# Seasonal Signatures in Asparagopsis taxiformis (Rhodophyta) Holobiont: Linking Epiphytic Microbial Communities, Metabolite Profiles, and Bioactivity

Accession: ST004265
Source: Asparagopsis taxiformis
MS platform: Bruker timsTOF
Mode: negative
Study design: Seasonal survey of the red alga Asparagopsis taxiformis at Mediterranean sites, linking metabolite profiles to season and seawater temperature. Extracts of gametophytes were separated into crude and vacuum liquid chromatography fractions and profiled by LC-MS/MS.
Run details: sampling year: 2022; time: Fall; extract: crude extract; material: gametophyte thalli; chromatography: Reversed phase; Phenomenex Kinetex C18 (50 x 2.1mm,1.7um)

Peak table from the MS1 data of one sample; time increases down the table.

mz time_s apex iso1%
255.2329 17 1.4e3 -
204.9712 20 1.4e3 -
500.8156 21 1.1e3 -
161.0461 28 2.3e3 -
358.8446 30 3.0e3 -
277.0065 30 2.4e3 -
168.0337 30 2.3e3 -
104.9751 30 2.0e3 -
372.8234 31 3.0e3 -
252.7375 33 2.9e3 -
115.0253 35 3.2e3 -
247.9798 37 2.6e3 -
202.9880 39 2.8e3 -
220.9961 39 1.5e3 -
202.8365 40 2.4e3 -
394.6571 40 1.9e3 -
194.9431 40 1.6e3 -
388.6637 42 2.9e3 -
215.8493 42 1.5e3 -
111.9305 44 2.4e3 -
140.9518 44 2.4e3 -
254.8181 44 2.4e3 -
261.8387 46 2.2e3 -
263.8353 47 2.4e3 -
435.6534 47 1.8e3 -
173.0136 47 1.7e3 -
439.6480 49 2.6e3 -
442.6431 49 1.8e3 -
260.8829 50 1.5e3 -
337.7406 51 3.1e3 -
227.8309 51 3.0e3 -
259.8466 53 1.5e3 -
563.5543 55 2.4e3 -
531.6304 56 1.6e3 -
224.8363 56 1.3e3 -
444.6439 58 2.7e3 -
132.9831 65 2.1e3 -
446.6410 66 1.3e3 -
179.9203 73 1.5e3 -
130.8909 82 1.4e3 -
148.9622 83 1.6e3 -
172.8833 85 3.2e3 -
170.8857 86 2.9e3 -
218.8312 86 2.2e3 -
255.2334 87 1.4e3 -
174.8809 87 1.3e3 -
164.9092 88 3.0e3 -
214.8354 88 2.2e3 -
178.9255 90 2.4e3 -
100.9732 90 1.5e3 -
176.9287 94 2.0e3 -
346.8782 95 1.5e3 -
159.9212 96 2.8e3 -
180.8423 96 2.1e3 -
280.9052 105 1.4e3 -
178.8446 106 2.2e3 -
330.7208 108 2.2e3 -
162.8411 108 2.0e3 -
248.7559 109 2.0e3 -
158.8451 114 2.2e3 -
254.7501 114 2.0e3 -
216.9235 116 3.2e3 -
166.9310 116 2.4e3 -
246.9301 117 1.1e3 -
218.9205 118 3.2e3 -
220.9180 118 1.2e3 -
284.8151 139 1.3e3 -
206.8623 140 2.4e3 -
248.8156 141 1.1e3 -
202.8675 143 2.9e3 -
246.9301 146 1.6e3 -
117.9287 149 1.6e3 -
284.8153 156 1.5e3 -
218.8314 158 1.3e3 -
180.8425 164 1.7e3 -
156.9434 166 1.7e3 -
128.8933 166 1.3e3 -
286.8124 166 1.3e3 -
238.8262 176 1.2e3 -
262.9083 182 1.2e3 -
226.8308 193 1.4e3 -
346.8466 196 1.1e3 -
188.9059 203 1.4e3 -
250.8127 204 2.6e3 -
255.2333 204 1.2e3 -
246.8172 207 1.6e3 -
246.9300 208 1.6e3 -
226.8310 208 1.3e3 -
264.9261 210 1.3e3 -
262.9077 217 1.7e3 -
198.8702 218 1.5e3 -
434.8442 219 1.5e3 -
306.8975 220 1.4e3 -
140.9332 220 1.3e3 -
188.9057 223 1.3e3 -
255.2336 223 1.3e3 -
500.8153 226 1.2e3 -
414.8494 227 2.7e3 -
138.8754 227 1.2e3 -
140.9785 229 1.2e3 -
412.8513 230 1.7e3 -
416.8462 232 1.7e3 -
274.8209 237 1.6e3 -
156.9434 239 1.9e3 -
372.8232 242 1.7e3 -
144.9755 243 1.4e3 -
255.2336 245 1.5e3 -
306.8979 246 1.7e3 -
434.8449 247 1.9e3 -
138.9361 249 2.2e3 -
118.9113 249 1.1e3 -
188.9057 250 1.6e3 -
164.8994 252 1.6e3 -
500.8155 252 1.6e3 -
416.8428 255 1.3e3 -
120.9096 255 1.3e3 -
140.9332 256 1.3e3 -
420.1884 258 2.7e3 -
255.2335 258 1.2e3 -
360.7369 264 2.2e3 -
226.8315 264 1.8e3 -
380.7166 264 1.5e3 -
358.7390 267 2.4e3 -
118.9116 267 1.3e3 -
180.8423 272 1.9e3 -
288.7683 273 2.5e3 -
304.9320 276 2.0e3 -
182.9891 277 1.5e3 -
188.9056 280 1.5e3 -
120.9094 281 1.6e3 -
162.9014 283 1.5e3 -
228.8136 286 1.0e3 -
178.8444 287 2.2e3 -
118.9115 287 1.5e3 -
262.9074 287 1.3e3 -
162.8817 292 1.7e3 -
136.8778 293 1.4e3 -
138.8753 294 1.8e3 -
144.9650 298 1.6e3 -
416.7215 299 1.8e3 -
250.7541 299 1.4e3 -
246.9305 301 1.2e3 -
154.1239 304 3.2e3 -
458.6735 304 2.6e3 -
190.8992 304 2.1e3 -
456.6756 304 2.1e3 -
460.6708 304 1.9e3 -
329.7265 305 2.1e3 -
314.7973 305 2.0e3 -
327.7290 305 1.7e3 -
316.7945 305 1.6e3 -
406.8183 305 1.6e3 -
404.8202 306 1.8e3 -
226.8318 306 1.4e3 -
299.0449 308 2.2e3 -
331.1303 308 2.0e3 -
502.6639 309 3.2e3 -
278.8209 311 1.9e3 -
346.7377 311 1.7e3 -
424.6675 311 1.4e3 -
118.9115 311 1.4e3 -
348.7366 311 1.3e3 -
356.7483 312 2.7e3 -
452.7671 312 2.6e3 -
446.7721 312 2.4e3 -
204.9712 312 1.4e3 -
144.9755 313 1.5e3 -
196.0619 315 2.0e3 -
166.9577 315 1.1e3 -
164.8991 315 1.1e3 -
393.1126 316 2.6e3 -
400.6989 316 2.5e3 -
408.6902 316 2.3e3 -
301.0524 317 2.5e3 -
328.7645 317 1.6e3 -
330.7618 319 2.2e3 -
498.5838 319 1.6e3 -
500.8158 319 1.3e3 -
333.1460 320 2.4e3 -
315.1354 320 1.9e3 -
480.1742 326 3.2e3 -
546.1118 327 1.9e3 -
368.6769 328 2.9e3 -
312.8100 328 1.6e3 -
461.1146 330 2.7e3 -
376.6686 332 3.0e3 -
492.5938 333 2.6e3 -
494.5923 333 2.6e3 -
299.1629 334 1.7e3 -
230.8113 334 1.5e3 -
500.8156 336 1.4e3 -
452.7788 340 3.0e3 -
450.7819 340 2.8e3 -
288.8874 340 2.3e3 -
391.1511 341 1.6e3 -
204.9711 341 1.2e3 -
270.9424 342 1.3e3 -
252.0879 343 2.5e3 -
310.8389 343 1.7e3 -
286.8873 343 1.3e3 -
374.7115 345 2.4e3 -
161.1003 345 1.5e3 -
188.9057 345 1.4e3 -
489.0535 346 3.0e3 -
542.5782 346 2.6e3 -
352.8639 348 1.2e3 -
431.0474 349 1.8e3 -
138.8753 351 1.5e3 -
329.1145 352 2.8e3 -
102.0562 352 1.8e3 -
138.9102 352 1.2e3 -
310.9352 353 1.4e3 -
456.8347 353 1.4e3 -
416.8425 355 2.1e3 -
248.8152 356 1.4e3 -
204.9136 357 3.2e3 -
376.7091 357 1.5e3 -
255.2333 357 1.3e3 -
506.8329 358 2.2e3 -
306.8981 358 1.3e3 -
167.1078 360 1.6e3 -
628.6508 360 1.4e3 -
519.1496 361 2.4e3 -
172.8432 361 1.4e3 -
280.8188 362 2.5e3 -
548.7248 363 2.9e3 -
526.5966 363 2.2e3 -
447.1345 365 2.7e3 -
516.6586 365 2.6e3 -
286.7402 366 2.8e3 -
528.7430 366 2.5e3 -
284.7422 366 2.3e3 -
526.7452 366 2.2e3 -
227.1290 366 2.1e3 -
286.7941 366 2.0e3 -
288.7381 366 1.4e3 -
209.1549 367 3.0e3 -
415.1515 370 3.2e3 -
144.9755 370 1.8e3 -
241.2180 370 1.3e3 -
244.8752 371 1.9e3 -
204.9708 371 1.6e3 -
184.8230 372 1.6e3 -
166.9576 374 1.7e3 -
576.4999 374 1.5e3 -
568.5075 375 1.5e3 -
374.1162 376 2.6e3 -
372.1180 376 2.5e3 -
350.8708 379 2.6e3 -
138.9106 379 1.5e3 -
310.9351 379 1.3e3 -
162.9603 380 3.1e3 -
244.9062 381 2.4e3 -
270.9431 381 1.7e3 -
259.1918 383 1.2e3 -
246.9429 384 1.6e3 -
352.8639 384 1.5e3 -
376.9075 384 1.2e3 -
310.8780 386 2.6e3 -
456.8354 386 1.2e3 -
246.8988 388 1.5e3 -
435.1782 389 2.6e3 -
445.1624 390 2.4e3 -
288.8881 390 1.2e3 -
228.8135 393 2.7e3 -
230.8116 393 1.8e3 -
184.9684 393 1.4e3 -
184.8232 394 1.6e3 -
180.8271 394 1.6e3 -
446.7097 396 2.3e3 -
144.9650 396 1.7e3 -
609.2563 398 3.2e3 -
631.2394 398 2.9e3 -
138.9108 398 1.3e3 -
425.1587 399 2.7e3 -
467.0904 399 2.1e3 -
385.1660 399 1.9e3 -
465.0924 399 1.8e3 -
371.0730 399 1.7e3 -
513.0788 401 3.1e3 -
455.2425 401 1.7e3 -
367.2163 401 1.4e3 -
422.6700 402 3.2e3 -
350.2340 402 2.6e3 -
158.8455 402 2.0e3 -
416.8428 404 1.5e3 -
365.1656 404 1.3e3 -
468.7346 405 3.1e3 -
466.7368 405 2.6e3 -
598.2419 405 2.3e3 -
470.7327 405 1.6e3 -
553.2695 406 2.0e3 -
256.9099 406 1.8e3 -
282.8444 407 2.6e3 -
430.7607 407 2.4e3 -
514.7234 407 2.2e3 -
432.7580 407 1.9e3 -
258.9081 407 1.6e3 -
394.8517 407 1.4e3 -
328.8807 407 1.3e3 -
182.8253 409 1.9e3 -
558.6734 410 2.1e3 -
560.6703 410 2.0e3 -
244.8754 411 1.4e3 -
246.8987 411 1.4e3 -
541.2703 412 2.6e3 -
228.8138 412 1.4e3 -
327.1816 413 2.2e3 -
365.1749 414 2.9e3 -
449.1601 414 1.9e3 -
433.1644 414 1.8e3 -
523.0974 414 1.6e3 -
563.0901 416 1.8e3 -
184.8640 416 1.4e3 -
625.3449 417 2.4e3 -
188.9058 418 1.7e3 -
318.2194 418 1.7e3 -
504.5764 419 3.3e3 -
502.5787 419 3.0e3 -
503.2395 419 2.3e3 -
274.1819 421 3.2e3 -
750.9065 421 1.6e3 -
344.8285 423 3.2e3 -
706.2162 423 1.5e3 -
655.2128 425 3.2e3 -
635.2261 425 2.3e3 -
299.0448 425 2.2e3 -
593.2393 425 1.9e3 -
681.2516 425 1.7e3 -
657.2049 426 2.4e3 -
683.2321 426 1.9e3 -
615.2281 426 1.6e3 -
745.2044 429 1.9e3 -
471.1418 430 3.0e3 -
449.1593 430 2.4e3 -
505.2557 431 2.9e3 -
927.0132 431 1.4e3 -
925.0162 433 2.0e3 -
235.1340 434 2.5e3 -
228.8136 434 1.4e3 -
483.2011 435 1.9e3 -
383.2440 436 2.7e3 -
319.2317 436 1.8e3 -
118.9271 436 1.7e3 -
295.2288 436 1.3e3 -
188.9055 436 1.3e3 -
244.9066 437 1.4e3 -
569.3074 438 1.7e3 -
400.8688 439 2.9e3 -
312.9151 440 2.7e3 -
380.8577 440 2.6e3 -
353.2162 440 1.6e3 -
230.8113 440 1.3e3 -
456.7215 441 3.1e3 -
464.7114 441 2.3e3 -
522.7178 441 2.2e3 -
384.8530 441 1.9e3 -
126.9360 441 1.8e3 -
514.7266 441 1.7e3 -
504.7057 441 1.3e3 -
699.3806 444 1.8e3 -
469.2822 444 1.5e3 -
485.1569 445 2.4e3 -
463.1757 445 2.0e3 -
287.2232 446 1.8e3 -
485.2766 447 2.4e3 -
227.2020 447 1.6e3 -
457.7408 448 2.0e3 -
743.1745 450 2.3e3 -
606.9985 450 1.9e3 -
737.3317 451 3.2e3 -
735.3786 451 3.0e3 -
757.3604 451 2.3e3 -
803.3038 451 1.9e3 -
711.3348 452 2.4e3 -
661.2464 453 1.6e3 -
456.8660 454 1.9e3 -
312.9148 455 2.0e3 -
240.7925 455 1.4e3 -
369.3022 457 1.8e3 -
228.8128 458 1.2e3 -
400.8685 459 1.7e3 -
204.9134 460 1.6e3 -
246.8986 461 1.5e3 -
621.2211 461 1.5e3 -
556.3251 462 2.1e3 -
419.1519 462 1.4e3 -
513.3351 465 3.1e3 -
321.2107 465 2.8e3 -
515.0630 465 1.8e3 -
357.2547 468 3.3e3 -
162.9602 468 2.0e3 -
263.1656 470 3.0e3 -
580.3623 472 2.2e3 -
609.0142 472 1.3e3 -
517.2857 474 2.2e3 -
469.2396 474 1.3e3 -
711.2017 475 3.1e3 -
651.1802 476 2.6e3 -
188.9055 476 1.4e3 -
